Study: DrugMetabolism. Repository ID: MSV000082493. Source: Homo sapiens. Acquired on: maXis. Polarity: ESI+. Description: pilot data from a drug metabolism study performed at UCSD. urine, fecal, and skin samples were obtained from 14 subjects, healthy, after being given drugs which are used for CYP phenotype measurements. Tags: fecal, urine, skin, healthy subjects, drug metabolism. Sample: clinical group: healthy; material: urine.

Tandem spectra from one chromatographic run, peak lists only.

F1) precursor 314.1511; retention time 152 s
149.055/78
159.013/5
176.930/7
177.974/5
182.064/9
190.066/6
207.057/5
213.028/5
239.149/5
254.906/5
255.946/5
283.129/5
298.117/5
314.152/100

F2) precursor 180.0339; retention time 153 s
106.050/4
107.075/6
122.058/10
136.075/2
137.078/3
139.060/6
150.054/15
151.056/3
163.059/8
165.011/18
166.041/5
168.064/5
169.033/5
180.032/100

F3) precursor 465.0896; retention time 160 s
266.096/10
286.204/12
287.124/39
295.094/62
296.100/11
313.106/31
314.094/11
326.062/34
327.062/9
344.071/26
346.066/9
462.244/13
463.165/13
465.092/100

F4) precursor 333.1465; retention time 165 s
149.057/46
150.090/17
151.097/10
182.062/19
240.107/8
258.131/8
271.137/6
285.149/8
299.152/10
300.169/7
300.204/6
316.109/7
331.132/100
333.147/90

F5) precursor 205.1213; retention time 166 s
107.047/9
115.049/5
117.065/4
131.081/4
132.967/4
144.989/4
147.077/8
149.094/5
159.114/100
160.120/15
163.073/96
164.074/5
181.003/5
205.121/66

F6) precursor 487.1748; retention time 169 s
152.089/8
165.097/4
271.169/3
281.143/3
285.064/2
285.091/3
285.142/26
286.141/4
293.071/3
299.163/5
300.166/29
301.167/6
369.165/3
487.173/100

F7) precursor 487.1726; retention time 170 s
152.084/6
203.106/3
240.018/3
256.134/3
271.158/4
285.140/27
286.139/7
299.159/3
300.167/26
301.168/6
374.904/3
404.394/3
485.365/3
487.173/100

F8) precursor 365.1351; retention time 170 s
149.063/8
149.080/7
150.059/10
150.089/18
151.091/24
152.087/16
166.085/7
167.081/10
168.094/19
184.098/10
185.096/7
214.048/28
251.196/7
365.136/100

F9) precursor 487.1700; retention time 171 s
113.058/7
152.087/7
197.018/6
217.164/6
246.994/6
282.195/6
285.141/9
286.147/6
300.165/26
337.993/10
379.938/6
427.178/6
437.864/6
487.174/100

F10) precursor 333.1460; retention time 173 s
120.078/3
136.070/4
149.056/4
150.088/8
151.093/5
152.088/17
153.097/2
168.098/6
182.063/40
183.065/5
299.162/5
300.166/13
331.129/7
333.145/100

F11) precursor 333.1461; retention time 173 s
120.078/3
149.058/4
150.089/9
151.097/4
152.087/11
168.100/4
182.062/38
183.061/3
184.060/1
285.137/1
299.160/2
300.168/8
331.128/6
333.146/100

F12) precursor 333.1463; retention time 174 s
120.077/2
136.072/1
149.057/7
150.090/11
151.094/4
152.087/9
168.103/2
182.062/26
183.064/4
184.058/3
300.166/7
301.165/1
331.128/10
333.146/100

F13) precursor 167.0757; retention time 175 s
118.948/6
120.061/5
121.089/13
122.093/8
125.984/9
136.036/6
136.071/65
138.078/6
140.034/25
142.154/4
143.999/7
151.097/100
152.100/9
152.116/6

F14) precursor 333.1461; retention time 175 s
149.059/14
150.090/12
151.095/7
152.086/20
168.102/5
182.061/34
183.062/9
268.073/3
273.155/3
283.126/7
300.165/10
331.130/87
331.210/4
333.144/100

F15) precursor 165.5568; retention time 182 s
84.954/57
86.063/66
100.061/100
100.990/74
126.059/94
129.052/80
132.005/54
139.046/66
154.050/66
155.047/46
155.193/80
162.023/66
164.021/60

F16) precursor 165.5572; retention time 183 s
84.957/89
124.038/49
125.054/100
126.059/49
138.009/49
143.995/44
145.077/58

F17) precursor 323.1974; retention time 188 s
85.025/8
121.061/7
214.960/11
239.091/10
250.948/8
260.950/10
261.136/6
263.118/8
281.104/6
287.177/5
321.137/7
321.209/13
323.198/100

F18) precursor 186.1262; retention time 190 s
93.033/9
114.965/8
127.090/8
135.081/10
143.081/8
143.995/7
145.104/34
145.941/9
161.968/6
163.002/15
163.113/100
181.003/9
181.124/47
186.129/45

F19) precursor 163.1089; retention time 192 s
79.016/27
99.056/42
102.967/33
124.003/38
127.089/27
128.051/97
137.004/41
137.061/58
151.069/55
152.068/41
160.066/100
163.111/27

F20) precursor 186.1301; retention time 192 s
75.021/10
89.035/8
93.034/7
95.015/6
102.968/6
127.090/7
145.005/6
145.098/14
145.925/9
162.997/15
163.114/100
165.103/5
181.018/11
181.126/17

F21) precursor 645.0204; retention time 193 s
325.276/44
329.193/34
342.109/29
348.884/20
468.763/20
480.815/21
498.711/27
540.173/25
543.034/21
572.480/23
585.042/30
606.891/23
609.134/23
645.015/100

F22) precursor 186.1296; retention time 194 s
75.022/21
89.036/8
105.033/9
127.091/18
135.946/10
145.103/36
163.002/12
163.092/11
163.114/100
164.109/12
169.122/6
181.121/32
186.127/35

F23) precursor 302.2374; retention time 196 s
85.021/79
116.940/50
133.099/54
141.146/65
159.134/60
164.111/48
203.107/54
241.022/60
243.168/60
252.967/75
269.063/81
269.114/58
274.251/100
274.877/48

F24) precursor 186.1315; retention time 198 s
75.021/9
89.038/5
127.089/10
128.086/4
135.004/4
144.990/7
145.103/9
161.098/4
163.114/100
163.941/4
164.115/8
165.112/5
176.039/5
181.123/14

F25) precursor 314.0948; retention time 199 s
131.011/6
136.078/8
149.056/65
153.068/8
177.023/5
220.023/7
220.967/7
252.001/7
255.043/12
255.107/8
255.162/11
312.158/5
312.246/8
314.096/100

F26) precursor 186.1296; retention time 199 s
75.020/6
107.048/6
125.974/5
126.084/5
127.091/15
145.103/29
145.935/6
163.001/8
163.113/100
164.116/8
167.102/5
181.124/81
183.127/5
186.131/48

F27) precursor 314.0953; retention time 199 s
85.027/16
105.022/7
149.059/81
149.114/6
150.060/14
157.048/6
194.994/9
213.006/12
227.123/6
240.077/5
249.964/5
255.107/7
255.159/16
314.096/100

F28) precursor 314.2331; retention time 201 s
85.025/37
123.079/13
147.021/7
149.057/68
213.007/13
214.959/7
215.181/7
251.194/6
255.031/10
271.002/7
281.105/8
298.962/6
312.163/7
314.235/100

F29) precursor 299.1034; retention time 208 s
129.047/9
131.083/7
146.100/5
180.964/5
198.002/10
225.147/6
237.070/7
265.197/7
266.005/13
271.950/7
274.980/7
280.239/5
282.929/5
299.102/100

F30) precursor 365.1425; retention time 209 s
101.032/13
161.134/13
162.998/9
187.016/10
250.940/8
255.138/6
258.947/8
267.978/6
286.156/8
305.009/10
318.876/7
321.027/8
322.953/6
365.137/100

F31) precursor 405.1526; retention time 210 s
199.019/35
210.872/6
223.034/7
229.121/100
230.127/28
316.385/8
317.858/7
324.928/8
335.952/8
360.242/7
369.140/8
389.074/7
403.255/7
405.156/75

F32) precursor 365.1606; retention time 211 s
97.097/27
120.981/27
151.076/22
161.112/39
161.132/100
192.042/27
220.867/20
229.122/19
246.938/20
251.967/34
283.068/18
301.136/22
305.133/48
338.836/25

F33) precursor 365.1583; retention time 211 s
137.129/64
150.063/48
161.128/52
164.927/67
177.025/76
201.130/55
235.025/82
239.016/100
245.006/70
245.153/67
276.109/64
283.017/64
284.954/70
335.134/76

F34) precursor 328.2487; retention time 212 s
80.935/4
83.079/4
85.022/3
111.085/3
151.107/3
234.951/4
269.176/12
270.997/3
286.977/3
290.871/3
296.961/2
310.052/3
312.217/3
328.251/100

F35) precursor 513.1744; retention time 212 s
180.045/24
258.982/8
302.126/100
303.118/15
317.974/10
330.121/26
331.129/10
420.182/8
435.992/8
451.190/36
484.176/10
485.190/9
486.178/8
513.182/12

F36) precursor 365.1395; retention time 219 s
182.068/8
214.864/6
277.113/8
286.976/6
303.064/13
303.942/7
306.846/9
314.007/8
316.940/9
319.143/9
334.859/8
360.962/10
363.148/9
365.138/100

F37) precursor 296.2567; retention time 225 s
174.953/9
193.121/5
212.873/7
214.985/8
235.086/9
253.034/5
254.940/7
256.836/7
260.967/11
275.050/5
296.258/100

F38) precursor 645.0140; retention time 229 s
173.908/53
278.888/53
409.956/37
439.895/47
448.283/45
481.807/37
483.963/45
504.908/61
530.008/61
540.965/43
554.550/55
615.972/67
622.035/41
645.022/100

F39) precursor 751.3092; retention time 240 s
264.973/4
352.761/5
391.083/4
437.198/100
438.199/34
439.197/10
643.940/4
645.950/7
646.768/5
652.121/4
672.005/4
690.986/4
693.452/5
704.948/4

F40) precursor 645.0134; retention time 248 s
155.011/28
210.942/28
271.126/28
379.737/30
382.930/29
402.231/37
455.976/33
512.753/31
525.778/43
559.820/31
561.442/29
572.624/59
601.029/43
645.016/100

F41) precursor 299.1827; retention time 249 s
195.030/5
199.112/5
200.083/6
204.966/5
208.995/5
220.980/7
225.014/6
228.882/6
240.851/6
255.969/8
297.204/5
299.182/100

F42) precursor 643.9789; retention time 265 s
351.935/54
388.049/68
393.012/73
415.669/54
416.732/49
440.801/54
524.204/54
545.767/49
567.000/68
608.995/78
615.993/100
616.874/54
640.734/76
642.024/87

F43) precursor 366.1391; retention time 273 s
157.082/31
185.088/28
223.130/37
243.096/19
244.924/25
274.077/23
275.045/36
280.949/21
304.097/22
306.128/20
306.902/20
307.008/23
346.398/28
366.142/100

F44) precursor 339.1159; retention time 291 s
132.984/3
164.914/5
175.107/3
184.160/3
218.876/3
221.097/2
228.984/3
279.071/3
280.049/3
298.970/3
301.132/4
323.165/2
337.106/100

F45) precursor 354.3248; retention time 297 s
95.007/7
140.146/9
149.056/9
174.083/8
175.135/7
203.874/9
213.166/8
312.868/8
313.297/24
331.254/11
331.305/100
332.300/9
333.307/10
351.312/9

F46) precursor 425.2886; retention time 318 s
196.103/7
230.886/5
270.954/6
304.984/6
332.283/7
364.284/6
364.386/6
382.055/7
423.235/5
425.290/100

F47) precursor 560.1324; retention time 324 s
231.974/8
300.093/11
314.834/10
337.057/7
344.058/9
357.073/6
359.084/7
370.314/6
374.102/7
481.955/11
499.394/8
557.354/6
557.408/9
560.133/100

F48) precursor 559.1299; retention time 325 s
209.041/3
223.063/2
225.062/3
270.011/2
281.020/2
284.038/2
298.079/2
301.057/2
355.078/2
357.069/3
358.066/2
373.101/9
374.100/3
559.128/100

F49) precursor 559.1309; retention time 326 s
123.938/3
161.018/2
193.080/2
220.173/3
223.066/3
225.060/3
372.101/11
373.118/5
374.104/5
375.072/2
430.185/2
436.835/3
551.984/2
559.132/100

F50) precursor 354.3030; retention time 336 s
79.016/6
99.059/12
107.049/10
121.058/9
131.084/9
135.082/7
150.055/5
275.238/9
295.279/6
310.310/6
313.289/45
314.321/6
331.301/100
332.934/7

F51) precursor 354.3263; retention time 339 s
75.014/10
93.026/9
117.073/8
126.022/9
131.082/7
133.979/8
163.114/7
230.859/12
236.166/12
249.071/9
267.244/10
311.185/9
331.303/100
332.305/21

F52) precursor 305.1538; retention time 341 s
107.959/8
196.968/7
213.054/6
228.894/6
252.925/5
268.900/6
270.901/8
285.287/8
297.073/5
305.155/100

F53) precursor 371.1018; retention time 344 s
83.016/11
91.053/11
149.054/8
169.036/9
223.094/8
268.985/11
285.012/43
286.004/19
287.015/12
299.063/15
300.064/13
355.073/100
356.066/33
358.066/12

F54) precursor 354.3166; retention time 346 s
107.050/6
130.075/6
147.087/7
149.092/9
165.087/8
276.251/7
313.292/30
331.304/100
332.304/36
333.299/9
334.313/9
349.310/8
349.839/7
350.317/10

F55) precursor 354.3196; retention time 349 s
79.014/8
117.070/15
121.064/8
129.057/7
131.087/13
141.161/8
147.080/7
177.131/10
313.295/39
314.291/12
331.302/100
332.305/36
349.309/10
354.321/66

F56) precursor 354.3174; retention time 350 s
85.097/9
99.059/8
101.039/12
131.091/13
133.971/9
143.051/8
175.131/10
266.998/8
280.924/10
331.308/100
332.300/22
334.129/11
338.009/15
349.314/9

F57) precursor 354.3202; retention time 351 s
89.055/7
95.012/10
131.083/19
135.084/7
145.104/9
147.084/11
149.096/7
258.867/7
265.116/7
295.276/8
313.290/11
331.304/100
332.304/16
354.321/63

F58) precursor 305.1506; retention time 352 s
80.944/56
123.077/32
234.883/30
245.904/38
262.888/35
280.896/100
280.925/42
281.916/30
282.897/33
284.896/35
298.905/39
300.909/50
301.923/38
303.133/65

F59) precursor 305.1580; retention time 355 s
163.081/7
187.030/4
197.117/5
211.054/7
220.977/6
238.913/5
246.884/5
252.906/14
275.003/4
280.900/18
282.894/10
300.902/4
302.899/5
305.157/100

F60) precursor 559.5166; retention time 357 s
152.065/8
190.010/6
261.133/7
333.819/7
333.846/6
342.776/6
369.099/6
379.021/6
391.329/8
445.365/6
478.757/8
479.002/6
557.438/11
559.521/100
